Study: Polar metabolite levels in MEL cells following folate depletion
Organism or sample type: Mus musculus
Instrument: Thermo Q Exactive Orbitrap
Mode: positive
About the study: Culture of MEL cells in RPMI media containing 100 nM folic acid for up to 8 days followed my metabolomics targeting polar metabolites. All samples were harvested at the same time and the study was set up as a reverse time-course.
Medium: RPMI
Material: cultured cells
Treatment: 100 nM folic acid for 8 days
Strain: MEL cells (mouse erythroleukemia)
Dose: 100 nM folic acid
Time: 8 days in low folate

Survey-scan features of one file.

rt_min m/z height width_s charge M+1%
7.79 187.108 7.9e4 9 - -
7.79 233.915 7.3e4 14 - -
7.79 304.175 6.2e4 7 - -
7.79 100.112 5.9e4 18 - -
7.83 130.159 7.3e5 85 - -
7.83 267.155 6.7e5 36 1 11
7.83 369.213 3.2e5 23 1 25
7.83 279.159 2.9e5 74 - -
7.83 269.077 2.6e5 10 1 19
7.83 263.123 2.2e5 13 - -
7.83 214.180 2.2e5 78 - -
7.83 822.308 1.7e5 18 2 103
7.83 168.138 1.5e5 71 - -
7.83 205.090 1.5e5 32 - -
7.83 291.640 1.2e5 11 - -
7.83 151.096 9.9e4 53 - -
7.83 168.066 9.8e4 28 - -
7.83 286.117 9.2e4 10 - -
7.83 301.150 7.2e4 7 - -
7.83 432.387 7.2e4 48 - -
7.83 300.216 6.7e4 7 - -
7.83 437.345 6.7e4 64 - -
7.83 378.223 6.5e4 7 - -
7.83 171.186 5.8e4 16 - -
7.87 235.129 2.9e5 16 - -
7.87 405.570 2.0e5 14 - -
7.87 138.055 1.8e5 39 - -
7.87 731.276 1.3e5 9 - -
7.87 417.209 1.3e5 10 - -
7.87 242.077 1.1e5 11 - -
7.87 217.191 1.0e5 44 - -
7.87 224.059 8.1e4 18 - -
7.87 152.057 7.6e4 23 - -
7.87 149.014 7.4e4 35 - -
7.87 311.149 6.5e4 35 - -
7.87 101.107 6.4e4 16 - -
7.87 244.118 6.1e4 12 - -
7.87 163.110 5.9e4 9 - -
7.87 332.279 5.8e4 48 - -
7.91 939.924 1.5e5 12 - -
7.91 160.133 7.2e4 18 - -
7.91 234.982 6.6e4 9 - -
7.91 129.102 6.4e4 39 - -
7.91 352.321 6.3e4 28 - -
7.91 359.204 6.2e4 16 - -
7.91 328.223 6.2e4 30 - -
7.91 166.086 6.1e4 9 - -
7.91 344.228 6.0e4 14 - -
7.95 254.123 1.4e5 15 - -
7.98 822.685 1.6e5 32 - -
7.98 146.118 9.1e4 16 - -
7.98 371.113 9.0e4 12 - -
7.98 832.112 8.6e4 16 - -
7.98 253.129 7.5e4 16 - -
8.00 257.027 8.7e4 15 - -
8.02 128.953 1.1e5 41 - -
8.02 171.132 8.2e4 28 - -
8.02 223.101 7.8e4 28 - -
8.02 245.222 6.8e4 39 - -
8.02 274.257 6.1e4 46 - -
8.04 366.133 4.8e5 12 1 14
8.06 385.129 6.3e5 14 1 16
8.06 246.097 4.4e5 16 1 12
8.06 266.069 2.9e5 13 - -
8.06 313.143 1.2e5 67 - -
8.06 380.148 1.1e5 12 1 21
8.06 940.067 9.2e4 12 - -
8.06 236.014 7.3e4 30 - -
8.06 238.128 7.1e4 9 - -
8.06 398.130 7.1e4 9 - -
8.06 274.187 6.2e4 16 - -
8.10 234.097 2.5e5 14 - -
8.10 89.035 2.5e5 18 - -
8.10 401.114 1.5e5 25 - -
8.10 192.087 1.1e5 14 - -
8.10 664.461 7.4e4 48 - -
8.10 100.112 6.1e4 32 - -
8.14 213.123 5.8e5 67 1 11
8.14 198.089 5.3e5 14 - -
8.14 218.113 2.2e5 21 - -
8.14 249.108 1.3e5 14 - -
8.14 247.166 7.8e4 51 - -
8.14 184.133 6.6e4 32 - -
8.18 147.022 2.4e5 25 - -
8.18 357.213 1.7e5 29 - -
8.18 190.064 7.1e4 14 - -
8.18 155.045 5.8e4 9 - -
8.25 172.067 5.3e5 14 - -
8.25 201.087 2.4e5 12 - -
8.25 230.006 1.7e5 55 - -
8.25 236.150 1.6e5 18 - -
8.25 188.035 1.6e5 12 - -
8.25 355.234 1.1e5 16 - -
8.25 243.108 1.1e5 21 - -
8.25 139.018 1.0e5 46 - -
8.25 149.027 8.7e4 12 - -
8.25 290.123 6.1e4 24 - -
8.25 156.987 5.7e4 35 - -
8.29 123.040 1.4e5 58 - -
8.29 324.217 1.2e5 60 - -
8.29 224.113 1.2e5 16 - -
8.29 940.068 1.2e5 9 - -
8.29 950.821 1.1e5 23 - -
8.29 178.134 8.5e4 37 - -
8.29 218.987 7.7e4 16 - -
8.29 364.136 7.6e4 42 - -
8.29 248.124 6.7e4 23 - -
8.29 112.095 5.9e4 42 - -
8.33 261.108 3.7e5 14 1 12
8.33 243.097 3.0e5 14 - -
8.33 247.129 2.3e5 21 - -
8.33 150.112 1.9e5 39 - -
8.33 950.933 1.3e5 25 - -
8.33 306.129 8.8e4 15 - -
8.33 166.107 6.3e4 28 - -
8.37 384.150 8.8e4 16 1 12
8.37 246.001 7.2e4 28 - -
8.41 269.039 7.8e5 12 1 6
8.41 203.103 6.0e5 18 1 8
8.41 168.077 4.9e5 16 - -
8.41 235.092 4.6e5 14 - -
8.41 230.042 3.2e5 12 - -
8.41 284.134 3.1e5 16 1 10
8.41 164.995 2.2e5 14 - -
8.41 173.021 2.1e5 12 - -
8.41 666.132 1.7e5 16 - -
8.41 231.097 1.7e5 25 - -
8.41 291.021 1.7e5 12 - -
8.41 202.068 1.2e5 12 - -
8.41 289.248 1.1e5 51 - -
8.41 234.998 9.5e4 14 - -
8.41 221.113 9.4e4 9 - -
8.41 406.132 9.3e4 13 - -
8.41 285.013 9.0e4 9 - -
8.41 155.107 7.8e4 51 - -
8.41 227.102 7.2e4 35 - -
8.41 356.243 5.8e4 58 - -
8.45 292.115 3.9e5 10 1 11
8.45 230.027 2.7e5 51 - -
8.45 574.094 2.0e5 16 - -
8.45 181.008 1.5e5 9 - -
8.45 428.275 1.3e5 52 - -
8.45 345.188 1.3e5 15 - -
8.45 256.979 1.0e5 13 - -
8.45 822.433 9.8e4 16 - -
8.45 98.984 7.7e4 12 - -
8.45 721.269 6.3e4 9 - -
8.45 163.133 6.0e4 16 - -
8.45 374.155 5.8e4 16 - -
8.46 441.155 1.4e5 15 - -
8.48 185.056 6.5e5 14 - -
8.52 284.197 6.7e5 53 1 18
8.52 163.054 6.5e5 80 - -
8.52 276.051 5.0e5 13 - -
8.52 106.086 4.1e5 25 - -
8.52 260.160 3.4e5 11 1 12
8.52 339.264 2.6e5 54 1 23
8.52 372.238 1.3e5 61 - -
8.52 330.129 1.2e5 14 - -
8.52 358.043 1.1e5 16 - -
8.52 146.027 9.1e4 21 - -
8.52 237.196 8.9e4 55 - -
8.52 332.075 8.1e4 10 - -
8.52 178.123 7.7e4 37 - -
8.52 295.113 7.5e4 26 - -
8.52 245.233 7.0e4 41 - -
8.52 213.087 6.9e4 12 - -
8.52 292.025 5.7e4 14 - -
8.54 375.187 7.9e4 14 - -
8.54 270.119 5.8e4 13 - -
8.56 247.140 7.7e5 14 1 10
8.56 201.016 5.5e5 16 - -
8.56 174.087 3.8e5 14 - -
8.56 244.190 2.2e5 78 - -
8.56 167.061 1.7e5 58 - -
8.56 124.087 1.7e5 58 - -
8.56 102.128 1.6e5 64 - -
8.56 90.055 1.3e5 18 - -
8.56 177.087 1.3e5 16 - -
8.56 137.046 1.3e5 25 - -
8.56 298.097 1.2e5 43 - -
8.56 267.072 1.2e5 15 - -
8.56 348.140 1.0e5 11 - -
8.56 244.118 9.0e4 25 - -
8.56 352.117 7.3e4 13 - -
8.56 189.087 7.2e4 21 - -
8.56 280.065 7.0e4 8 - -
8.56 241.059 6.6e4 46 - -
8.58 395.159 2.1e5 7 1 8
8.58 285.083 1.2e5 16 - -
8.60 260.171 6.7e5 10 1 13
8.60 214.032 6.3e5 44 - -
8.60 257.153 2.7e5 8 - -
8.60 375.198 2.0e5 18 1 6
8.60 190.071 1.9e5 11 - -
8.60 405.198 1.6e5 10 - -
8.60 252.118 1.2e5 13 - -
8.60 218.048 1.2e5 21 - -
8.60 264.118 1.0e5 11 - -
8.60 289.048 9.8e4 16 - -
8.60 576.410 7.1e4 51 - -
8.60 148.025 7.0e4 55 - -
8.60 160.181 6.9e4 30 - -
8.60 387.088 6.1e4 11 - -
8.60 530.293 5.9e4 11 2 60
8.62 401.214 5.2e5 18 1 16
8.62 350.101 2.9e5 10 1 16
8.62 282.118 8.7e4 11 - -
8.64 265.139 7.7e5 14 - -
8.64 147.076 7.1e5 14 - -
8.64 192.087 5.6e5 14 - -
8.64 191.066 5.5e5 18 - -
8.64 247.092 3.6e5 11 - -
8.64 230.113 3.4e5 14 - -
8.64 215.016 3.2e5 14 - -
8.64 173.056 2.6e5 14 - -
8.64 258.045 2.5e5 8 - -
8.64 313.983 2.3e5 9 - -
8.64 236.113 2.1e5 11 - -
8.64 219.097 2.1e5 14 - -
8.64 230.990 2.0e5 7 - -
8.64 147.040 1.8e5 9 - -
8.64 80.948 1.7e5 16 - -
8.64 162.040 1.6e5 9 - -
8.64 346.124 1.5e5 9 - -
8.64 212.084 1.4e5 14 - -
8.64 240.142 1.3e5 16 - -
8.64 248.113 1.2e5 16 - -
8.64 256.103 1.2e5 9 - -
8.64 359.092 1.1e5 8 - -
8.64 746.605 1.0e5 16 - -
8.64 286.075 1.0e5 8 - -
8.64 234.108 1.0e5 14 - -
8.64 721.468 9.8e4 9 - -
8.64 336.326 9.3e4 11 - -
8.64 426.140 9.2e4 8 - -
8.64 732.553 8.9e4 23 - -
8.64 312.987 8.4e4 7 - -
8.64 296.097 8.1e4 9 - -
8.64 257.048 7.9e4 7 - -
8.64 313.038 7.7e4 9 - -
8.64 360.076 6.8e4 5 - -
8.64 355.368 6.3e4 11 - -
8.64 311.185 6.1e4 24 - -
8.68 308.091 6.7e5 16 1 14
8.68 301.074 6.1e5 11 - -
8.68 360.140 3.7e5 11 - -
8.68 144.029 3.2e5 11 - -
8.68 314.034 3.2e5 9 - -
8.68 233.026 2.7e5 11 - -
8.68 329.105 1.9e5 10 - -
8.68 157.013 1.9e5 11 - -
8.68 128.034 1.6e5 11 - -
8.68 332.044 1.6e5 8 - -
8.68 380.048 1.6e5 8 - -
8.68 219.061 1.5e5 9 - -
8.68 345.002 1.3e5 11 - -
8.68 313.050 1.1e5 8 - -
8.68 156.984 1.1e5 14 - -
8.68 722.016 1.1e5 9 - -
8.68 168.961 1.0e5 14 - -
8.68 310.310 9.7e4 11 - -
8.68 189.051 9.5e4 14 - -
8.68 341.081 9.2e4 7 - -
8.68 408.079 7.8e4 9 - -
8.68 341.008 7.0e4 7 - -
8.68 278.087 6.2e4 7 - -
8.68 306.030 6.0e4 9 - -
8.69 337.160 5.9e5 12 1 17
8.69 398.109 1.3e5 11 - -
8.69 474.103 7.5e4 11 - -
8.71 292.102 5.4e5 13 1 14
8.71 215.066 4.2e5 14 - -
8.71 147.029 4.0e5 9 - -
8.71 191.103 2.7e5 14 - -
8.71 275.135 2.3e5 15 - -
8.71 718.021 2.1e5 14 - -
8.71 176.055 1.6e5 11 - -
8.71 304.067 9.1e4 9 - -
8.71 410.074 7.1e4 9 - -
8.71 428.084 7.0e4 5 - -
8.71 256.175 6.3e4 5 - -
8.73 339.139 1.3e5 14 - -
8.75 283.049 7.9e5 15 - -
8.75 224.093 7.7e5 11 - -
8.75 85.028 6.9e5 9 - -
8.75 127.039 6.8e5 11 - -
8.75 332.146 6.4e5 14 1 9
8.75 344.041 3.5e5 11 - -
8.75 389.056 3.5e5 9 - -
8.75 144.065 3.3e5 11 - -
8.75 311.090 2.1e5 9 - -
8.75 207.061 2.1e5 16 - -
8.75 720.017 2.1e5 14 - -
8.75 307.026 2.1e5 11 - -
8.75 223.097 1.9e5 9 - -
8.75 314.084 1.8e5 11 - -
8.75 466.057 1.2e5 8 - -
8.75 344.206 1.2e5 15 - -
8.75 517.042 1.1e5 7 - -
8.75 355.171 1.0e5 7 - -
8.75 328.114 9.7e4 7 - -
8.75 395.079 7.6e4 5 - -
8.75 439.218 7.2e4 11 - -
8.75 323.000 7.0e4 9 - -
8.75 387.084 6.2e4 5 - -
8.79 383.115 6.6e5 7 - -
8.79 122.027 6.1e5 16 - -
8.79 721.054 5.5e5 16 - -
8.79 163.060 5.4e5 11 - -
8.79 219.026 5.3e5 9 - -
8.79 395.046 4.4e5 10 - -
8.79 289.041 4.2e5 8 - -
8.79 518.038 2.9e5 9 - -
8.79 248.017 2.7e5 18 - -
8.79 207.097 2.2e5 9 - -
8.79 79.006 2.2e5 14 - -
8.79 397.045 1.9e5 5 - -
8.79 79.450 1.7e5 11 - -
8.79 343.005 1.4e5 14 - -
8.79 316.055 1.2e5 5 - -
8.81 549.136 5.1e5 15 - -
8.83 393.050 7.4e5 12 - -
8.83 251.124 6.3e5 8 - -
8.83 422.050 5.3e5 8 - -
8.83 414.064 4.7e5 8 - -
8.83 107.065 4.4e5 9 - -
8.83 258.018 4.1e5 11 - -
8.83 495.062 3.4e5 8 - -
8.83 292.156 3.3e5 7 - -
8.83 388.079 2.9e5 6 - -
8.83 330.139 2.8e5 7 - -
8.83 318.077 2.1e5 5 - -
8.86 412.117 4.2e5 6 - -
8.86 343.076 3.9e5 7 - -
8.86 270.110 3.5e5 7 - -
8.86 454.144 3.3e5 4 - -
8.86 524.136 3.3e5 9 - -
8.88 261.174 7.9e5 18 - -
8.90 526.197 7.4e5 12 - -
8.90 397.646 7.3e5 7 - -
8.90 260.042 6.9e5 9 - -
8.90 256.199 6.3e5 6 - -
8.90 469.197 5.9e5 9 - -
8.90 389.179 3.9e5 9 - -
8.90 91.743 3.6e5 14 - -
8.90 332.033 3.1e5 7 - -
8.92 304.586 6.4e5 11 - -
8.94 553.168 6.8e5 11 - -
8.94 457.125 3.2e5 14 - -
8.99 297.068 1.6e5 11 - -
9.01 396.157 4.9e5 11 - -
9.01 399.250 2.5e5 19 - -
9.05 133.063 7.1e5 14 - -
9.05 258.245 6.6e5 6 - -
9.05 696.141 6.1e5 36 - -
9.05 976.326 5.6e5 9 - -
9.05 164.085 4.2e5 11 - -
9.05 114.091 4.1e5 18 - -
9.05 384.065 2.3e5 14 - -
9.07 258.002 3.7e5 6 - -
9.07 405.208 3.0e5 15 - -
9.07 468.141 2.3e5 16 - -
9.09 83.060 5.0e5 11 - -
9.09 320.114 2.6e5 8 - -
9.09 333.086 1.1e5 5 - -
9.11 524.136 1.1e5 7 - -
9.13 228.195 7.9e5 20 - -
9.13 376.128 6.5e5 11 1 14
9.13 338.341 5.5e5 19 - -
9.13 901.073 4.8e5 7 - -
9.13 225.072 4.7e5 16 - -
9.13 210.061 4.5e5 36 - -
9.13 194.085 4.0e5 18 - -
9.13 343.153 3.8e5 10 - -
9.13 122.081 3.5e5 25 - -
9.13 302.071 3.3e5 18 - -
9.13 190.107 3.0e5 34 - -
9.13 172.116 2.9e5 18 - -
9.13 157.134 2.9e5 14 - -
9.13 975.825 2.9e5 11 - -
9.13 72.081 2.8e5 20 - -
9.13 210.196 2.6e5 18 - -
9.13 760.583 2.5e5 14 - -
9.13 386.146 2.5e5 11 - -
9.13 284.196 2.4e5 17 - -
9.13 253.103 2.2e5 9 - -
9.13 431.384 2.0e5 9 - -
9.13 208.045 2.0e5 14 - -
9.13 398.109 1.4e5 5 - -
9.13 307.026 1.3e5 7 - -
9.13 438.379 1.1e5 7 - -
9.13 399.187 1.1e5 7 - -
9.13 365.204 9.8e4 9 - -
9.13 364.702 8.5e4 11 - -
9.13 428.275 7.4e4 9 - -
9.13 532.383 6.5e4 11 - -
9.13 414.064 6.4e4 7 - -
9.15 391.101 1.3e5 7 - -
9.16 203.053 7.9e5 14 - -
